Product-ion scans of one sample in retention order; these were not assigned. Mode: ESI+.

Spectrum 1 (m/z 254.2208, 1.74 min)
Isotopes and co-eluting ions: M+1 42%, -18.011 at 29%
very strong [above 60% of base peak]: 87.048,142.169
strong [25-60%]: 43.019,59.055,79.056,85.097,95.092,139.836,145.930,146.071,147.116,147.920,148.909,150.905,153.109,154.057,155.060,157.916,158.180,165.989,179.850,180.054,194.226,211.115,220.145,234.019,238.918,239.101

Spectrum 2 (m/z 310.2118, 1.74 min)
very strong [above 60% of base peak]: 101.065,180.077,198.084,292.196,310.209
strong [25-60%]: 57.073,122.075,149.100,171.059,254.149
medium [5-25%]: 44.001,54.906,70.031,73.051,74.022,87.044,102.093,103.084,110.063,123.050,133.910,134.076,136.062,136.836,137.079,148.056,152.073,155.051

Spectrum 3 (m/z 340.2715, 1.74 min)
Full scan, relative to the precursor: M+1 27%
very strong [above 60% of base peak]: 209.167,322.262
strong [25-60%]: 114.098,172.850,227.179,310.212
medium [5-25%]: 56.940,69.074,85.100,87.080,96.083,113.108,130.026,168.069,179.152,180.063,184.238,210.244,210.982,213.272,213.891,214.191,214.790,226.200,245.817,253.748,279.009,291.219

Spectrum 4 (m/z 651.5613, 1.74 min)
very strong [above 60% of base peak]: 184.078
medium [5-25%]: 185.086,444.889,510.487
weak [below 5%]: 41.943,55.975,61.029,69.067,76.028,86.102,126.836,188.812,206.850,209.171,226.202,228.767,249.999,256.838,267.016,267.204,275.128,300.090,312.158,340.263,366.234,367.275,379.112,387.656

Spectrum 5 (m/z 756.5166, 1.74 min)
very strong [above 60% of base peak]: 184.082
medium [5-25%]: 86.099,664.508
weak [below 5%]: 262.069,523.483,615.531,697.498

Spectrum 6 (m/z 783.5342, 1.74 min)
very strong [above 60% of base peak]: 184.080
strong [25-60%]: 756.590
medium [5-25%]: 185.082,642.543,724.542
weak [below 5%]: 86.096,262.065,263.064,551.538,600.529,615.552,641.553,781.186

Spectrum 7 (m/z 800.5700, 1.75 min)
very strong [above 60% of base peak]: 184.076,783.612
medium [5-25%]: 659.551,724.508,782.593
weak [below 5%]: 44.971,72.070,86.100,97.946,102.951,137.087,185.094,227.143,255.241,271.327,281.104,304.839,337.291,378.743,395.960,426.410,453.880,487.354,495.050,515.695,542.603,553.844,570.964

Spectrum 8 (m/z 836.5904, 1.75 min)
very strong [above 60% of base peak]: 184.080
medium [5-25%]: 86.095,125.007,147.128,185.088,262.060,385.294,526.323,695.585,800.640
weak [below 5%]: 95.981,186.072,238.182,245.044,280.741,293.794,325.185,336.973,358.026,390.675,400.247,432.404,452.310,468.147,480.863,504.144,528.779,574.526

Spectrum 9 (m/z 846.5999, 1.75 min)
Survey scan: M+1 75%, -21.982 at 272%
very strong [above 60% of base peak]: 836.638
strong [25-60%]: 184.076
medium [5-25%]: 180.180,185.078,187.872,194.079,205.122,244.250,247.313,247.879,249.885,260.947,265.807,266.876,287.848,347.021,357.404,362.085,406.445,419.100,420.689,421.004,481.545,528.427,700.527,754.272,787.508,829.592

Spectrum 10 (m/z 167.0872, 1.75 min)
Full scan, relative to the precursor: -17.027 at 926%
very strong [above 60% of base peak]: 94.068,122.067,150.059
strong [25-60%]: 67.055,149.076
medium [5-25%]: 42.036,53.039,77.039,80.055,93.060,95.051,104.054,106.070,108.048,121.085,134.049,148.075
weak [below 5%]: 41.042,65.044,70.073,78.040,79.032,81.038,83.017,105.034,107.039,110.063,111.050

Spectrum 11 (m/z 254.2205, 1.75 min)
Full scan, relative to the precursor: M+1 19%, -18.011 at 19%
very strong [above 60% of base peak]: 67.059,69.073,149.074,208.207
strong [25-60%]: 56.966,57.071,67.914,78.036,79.057,83.037,89.913,91.869,94.078,95.088,98.990,109.085,113.002,121.080,122.069,133.107,135.043,137.068,150.060,166.163,180.077,220.130,226.126,231.921

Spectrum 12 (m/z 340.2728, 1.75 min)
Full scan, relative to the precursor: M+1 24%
very strong [above 60% of base peak]: 96.084,114.093,209.177,227.184,322.265,340.273
strong [25-60%]: 69.070,113.108,161.131,226.204
medium [5-25%]: 55.051,64.995,97.069,122.104,136.061,137.100,149.012,171.933,193.154,216.962,221.047,242.264,270.083,282.775,291.028,292.194,323.176,323.290

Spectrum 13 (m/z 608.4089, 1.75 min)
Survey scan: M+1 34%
very strong [above 60% of base peak]: 89.062,133.089
strong [25-60%]: 184.076,552.360,591.393
medium [5-25%]: 51.031,83.062,131.071,177.130,221.145,226.219,227.004,265.170,276.921,280.720,309.203,312.272,340.265,346.853,352.350,371.378,394.479,397.250,401.770,424.387,467.423,485.314,503.201

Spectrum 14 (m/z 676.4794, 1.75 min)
very strong [above 60% of base peak]: 184.082

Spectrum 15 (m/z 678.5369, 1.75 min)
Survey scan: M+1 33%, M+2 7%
very strong [above 60% of base peak]: 184.080
strong [25-60%]: 678.536

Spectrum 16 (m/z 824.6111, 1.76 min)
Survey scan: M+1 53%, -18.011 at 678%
very strong [above 60% of base peak]: 824.604
strong [25-60%]: 184.074,649.544,806.608
medium [5-25%]: 89.089,136.172,186.068,189.786,291.255,310.128,329.207,395.236,435.044,480.315,506.387,524.342,549.467,551.534,557.375,627.566,649.394,665.545,683.620,700.527,722.807,765.519,772.577,790.642

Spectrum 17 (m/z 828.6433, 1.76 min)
very strong [above 60% of base peak]: 184.076,824.641
strong [25-60%]: 666.669,730.592,748.563,786.262,806.600,810.732
medium [5-25%]: 58.990,63.031,123.840,125.004,148.950,237.844,267.756,302.696,313.338,337.993,363.311,420.482,426.149,435.501,522.378,533.028,533.141,549.464,568.938,597.015

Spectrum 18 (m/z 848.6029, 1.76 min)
very strong [above 60% of base peak]: 184.078,666.658,828.560
strong [25-60%]: 573.516,830.604,831.613
medium [5-25%]: 56.919,150.086,168.868,182.204,286.041,309.883,320.984,343.022,343.858,386.329,395.353,412.771,467.411,493.978,531.634,547.311,551.544,572.473,618.089,622.408,639.586,652.564

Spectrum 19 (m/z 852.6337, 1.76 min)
very strong [above 60% of base peak]: 184.078,577.551,834.611,835.593
strong [25-60%]: 457.904,704.576,728.577,754.585,830.620,848.644
medium [5-25%]: 209.194,213.755,214.257,239.845,241.111,242.847,254.783,258.229,273.103,278.199,285.041,287.974,361.395,368.014,368.176,376.048,380.101,387.809

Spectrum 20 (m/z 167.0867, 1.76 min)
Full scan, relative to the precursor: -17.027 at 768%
very strong [above 60% of base peak]: 94.066,122.062
strong [25-60%]: 67.056,150.060
medium [5-25%]: 41.039,42.037,53.042,65.046,77.040,78.037,79.057,80.054,81.043,93.060,95.051,104.059,106.057,107.068,108.051,121.080,125.084,149.074
weak [below 5%]: 54.996,66.034,84.038,98.061,105.048,109.033

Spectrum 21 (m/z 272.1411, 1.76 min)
very strong [above 60% of base peak]: 69.070,75.026,93.072,95.091,107.084,150.060
strong [25-60%]: 83.089,109.105,122.064,123.122,156.843,208.209
medium [5-25%]: 43.021,44.051,51.951,67.058,71.082,74.050,77.041,81.072,85.100,94.068,96.085,97.101,105.067,107.982,111.124,121.100

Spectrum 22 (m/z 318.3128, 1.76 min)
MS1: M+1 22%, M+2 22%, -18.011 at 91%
very strong [above 60% of base peak]: 60.048
strong [25-60%]: 42.035,79.056,113.067,264.281,282.288
medium [5-25%]: 56.063,59.075,61.926,63.038,81.073,100.033,139.019,147.083,148.094,168.067,169.983,193.929,209.128,215.943,220.162,220.806,223.956,252.281,254.285,258.225,270.282,303.119

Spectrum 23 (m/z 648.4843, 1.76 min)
very strong [above 60% of base peak]: 184.083
medium [5-25%]: 45.022,73.027,89.070,90.026,103.037,104.098,155.077,179.233,260.808,300.295,330.271,375.198,388.057,417.679,420.176,450.020,450.464,451.348,452.310,454.944,455.183,455.501,456.681,487.685,507.108,507.459,631.367

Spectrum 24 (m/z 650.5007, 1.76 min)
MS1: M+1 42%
very strong [above 60% of base peak]: 184.080
strong [25-60%]: 650.504
weak [below 5%]: 509.465,648.470

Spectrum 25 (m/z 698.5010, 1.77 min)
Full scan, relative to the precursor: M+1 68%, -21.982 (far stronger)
very strong [above 60% of base peak]: 184.081,664.508,698.497
strong [25-60%]: 639.437
medium [5-25%]: 56.006,60.024,86.099,123.857,133.087,146.983,152.185,221.093,247.753,289.275,320.770,336.811,361.858,415.087,442.805,450.324,451.327,473.382,495.460,515.421,522.464,523.483,532.453,644.468

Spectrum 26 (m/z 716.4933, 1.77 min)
very strong [above 60% of base peak]: 575.526
medium [5-25%]: 184.081,700.523
weak [below 5%]: 641.435,657.415

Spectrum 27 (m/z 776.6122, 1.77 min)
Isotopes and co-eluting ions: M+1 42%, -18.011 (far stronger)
very strong [above 60% of base peak]: 184.080,776.605
strong [25-60%]: 575.530
weak [below 5%]: 86.103,185.080,186.083,353.322,365.908,522.374,635.544,657.408,678.565,716.552,758.593

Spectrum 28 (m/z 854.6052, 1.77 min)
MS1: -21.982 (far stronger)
very strong [above 60% of base peak]: 776.617
strong [25-60%]: 184.078,854.611
medium [5-25%]: 544.359,635.544,758.609,836.585
weak [below 5%]: 104.028,127.092,174.875,197.207,238.295,353.327,376.457,475.672,497.169,524.406,526.387,527.820,550.904,564.007,572.577,579.529,580.026,612.118,615.297,678.434,731.572

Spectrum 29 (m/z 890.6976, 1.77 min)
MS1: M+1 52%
very strong [above 60% of base peak]: 890.690
strong [25-60%]: 184.074
medium [5-25%]: 204.237,332.184,344.089,476.071,493.254,583.015,583.884,584.852,586.468,590.204,591.560,594.120,596.218,597.282,598.104,599.520,639.444,690.024,715.277,733.569,749.793,772.842,820.944,854.627,854.734,887.928

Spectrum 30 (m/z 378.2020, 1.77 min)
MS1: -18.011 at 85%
very strong [above 60% of base peak]: 74.059,116.076,134.086
strong [25-60%]: 56.050,67.058,94.074,144.070,150.059,160.103,172.104,179.114,217.119,235.145,300.168,324.180
medium [5-25%]: 73.041,81.059,106.066,126.066,135.084,139.054,154.043,163.980,165.074,167.086,168.007,173.089,175.095

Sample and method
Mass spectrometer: ABI Sciex 6600 TripleTOF
Preparation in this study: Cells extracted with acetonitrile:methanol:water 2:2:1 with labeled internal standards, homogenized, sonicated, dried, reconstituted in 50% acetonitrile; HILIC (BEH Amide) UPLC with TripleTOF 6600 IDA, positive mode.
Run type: pooled QC
Run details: chromatography: Reversed phase; ACQUITY UPLC BEH Amide (100 x 2.1mm,1.7um); treatment: quality control; sample source: MCF-7 cell; material: Breast cancer cells
Study: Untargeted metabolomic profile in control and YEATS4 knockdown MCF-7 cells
